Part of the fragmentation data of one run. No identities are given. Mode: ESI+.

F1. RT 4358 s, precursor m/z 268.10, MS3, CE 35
212.114 = 999
252.084 = 67

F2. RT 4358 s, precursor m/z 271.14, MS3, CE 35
253.186 = 999
185.103 = 348
216.979 = 281
235.185 = 247
243.198 = 146
97.015 = 120
192.905 = 119
177.010 = 106
201.159 = 102
223.234 = 101

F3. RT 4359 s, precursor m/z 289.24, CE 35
271.037 = 999
253.161 = 387
127.004 = 196
223.078 = 38
199.223 = 33
171.086 = 29
244.075 = 28
215.056 = 23

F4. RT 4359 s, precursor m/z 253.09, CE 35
234.879 = 999
108.965 = 596
225.176 = 434
178.912 = 351
207.141 = 348
138.858 = 285
171.054 = 268
217.102 = 257
175.000 = 241
199.101 = 224

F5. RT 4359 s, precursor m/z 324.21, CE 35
268.237 = 999
212.176 = 24
306.157 = 20

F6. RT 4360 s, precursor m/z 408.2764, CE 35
390.338 = 999
289.221 = 907
391.111 = 493
358.969 = 187
399.181 = 184
372.713 = 178
336.378 = 128
362.398 = 120
389.224 = 111
337.191 = 110

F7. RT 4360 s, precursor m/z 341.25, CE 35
323.249 = 999
267.156 = 57
121.026 = 57
305.322 = 53
295.262 = 52
231.069 = 47
169.093 = 40
257.219 = 31
161.099 = 25
205.145 = 24

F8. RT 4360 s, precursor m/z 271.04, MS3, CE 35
253.301 = 999
211.033 = 264
169.018 = 230
222.946 = 138
165.042 = 118
205.019 = 112
138.734 = 99
159.071 = 92
182.808 = 76
151.119 = 72

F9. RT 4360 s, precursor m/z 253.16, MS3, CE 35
235.266 = 999
217.503 = 869
243.881 = 584
209.008 = 468
111.136 = 416
137.315 = 350
163.654 = 295
205.218 = 290
128.926 = 263
211.018 = 250

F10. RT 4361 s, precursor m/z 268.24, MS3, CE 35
212.064 = 999
251.998 = 35

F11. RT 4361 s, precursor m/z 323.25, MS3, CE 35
305.370 = 999
151.201 = 445
247.269 = 408
163.268 = 275
307.210 = 250
205.206 = 193
283.501 = 172
143.018 = 172
278.301 = 164
278.987 = 144

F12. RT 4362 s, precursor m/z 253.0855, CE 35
151.083 = 999
235.042 = 644
217.144 = 182
238.160 = 172
225.160 = 131
128.955 = 117
199.117 = 112
161.201 = 48
194.216 = 47
200.923 = 46

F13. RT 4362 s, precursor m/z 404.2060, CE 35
387.331 = 999
355.181 = 818
314.169 = 165
349.362 = 141
369.104 = 130
359.136 = 111
337.391 = 111
283.179 = 77
320.236 = 62
358.198 = 54

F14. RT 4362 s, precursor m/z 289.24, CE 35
271.100 = 999
253.122 = 442
126.976 = 247
235.045 = 64
259.199 = 42
243.067 = 34
204.766 = 25
222.756 = 24
168.878 = 21

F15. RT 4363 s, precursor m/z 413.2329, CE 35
395.307 = 999
339.190 = 439
313.323 = 300
255.233 = 291
285.226 = 273
377.301 = 269
353.341 = 240
327.349 = 232
241.139 = 230
299.190 = 213

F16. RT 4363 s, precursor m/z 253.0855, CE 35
150.988 = 999
236.068 = 465
245.080 = 335
152.067 = 312
206.996 = 139
239.149 = 135
196.998 = 129
166.125 = 121
180.095 = 113
179.106 = 102

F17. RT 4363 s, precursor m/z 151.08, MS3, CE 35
122.875 = 999
106.922 = 168

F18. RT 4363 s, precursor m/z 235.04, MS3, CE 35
122.028 = 999
157.178 = 891
217.146 = 808
137.308 = 493
207.357 = 485
125.238 = 316
132.777 = 292
161.235 = 225
151.124 = 211

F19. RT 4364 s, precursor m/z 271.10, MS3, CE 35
253.199 = 999
234.891 = 804
242.929 = 688
240.865 = 601
235.492 = 410
225.033 = 324
216.969 = 284
127.100 = 200
171.096 = 147
197.117 = 87

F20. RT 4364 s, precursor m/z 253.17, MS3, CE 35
150.733 = 999
152.168 = 262

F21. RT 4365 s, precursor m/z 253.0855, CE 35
150.979 = 999
238.146 = 183
225.224 = 163
128.972 = 86
167.162 = 72
235.251 = 58
108.936 = 51
152.001 = 46
103.045 = 35
169.118 = 33

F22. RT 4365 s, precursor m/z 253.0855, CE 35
151.087 = 999
152.112 = 207
238.115 = 115
197.150 = 74
239.233 = 74
225.186 = 60
245.208 = 54
179.115 = 45
129.029 = 45
198.166 = 37

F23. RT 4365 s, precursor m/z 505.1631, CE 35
253.234 = 999
486.799 = 446
480.218 = 136
495.655 = 109
453.188 = 94
251.145 = 90
297.324 = 81
500.056 = 72
487.812 = 63
446.533 = 55

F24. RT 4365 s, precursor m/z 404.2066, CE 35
386.968 = 999
355.244 = 693
337.343 = 171
359.142 = 107
373.038 = 84
193.210 = 78
217.245 = 54
136.900 = 49
252.826 = 36
292.979 = 32

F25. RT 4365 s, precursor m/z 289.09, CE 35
271.037 = 999
127.036 = 249
253.130 = 234
145.049 = 86
225.994 = 74
280.117 = 72
210.944 = 67
193.229 = 49
259.006 = 36
222.892 = 29

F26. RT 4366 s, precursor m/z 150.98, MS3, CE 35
123.058 = 999
95.023 = 659

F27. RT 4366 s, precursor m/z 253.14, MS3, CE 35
152.227 = 999
153.008 = 769

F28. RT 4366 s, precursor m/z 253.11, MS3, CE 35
151.046 = 999
225.101 = 291
238.136 = 173
169.109 = 169
156.911 = 48
171.139 = 35
167.385 = 23
152.082 = 23
179.044 = 21

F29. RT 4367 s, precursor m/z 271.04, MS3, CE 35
253.205 = 999
213.077 = 154
243.007 = 151
193.165 = 121
177.227 = 98
256.213 = 94
99.122 = 88
189.033 = 71
229.286 = 55
215.033 = 49

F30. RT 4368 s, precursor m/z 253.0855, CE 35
150.930 = 999
151.983 = 241
238.139 = 153
239.155 = 105
129.025 = 97
225.257 = 94
179.083 = 55
236.184 = 49
129.939 = 43
226.023 = 36

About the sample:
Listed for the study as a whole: food metagenome, blank sample
MS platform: LTQ-FT (Thermo Fisher Scientific)
Run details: organism: food metagenome; food: Honey
Title: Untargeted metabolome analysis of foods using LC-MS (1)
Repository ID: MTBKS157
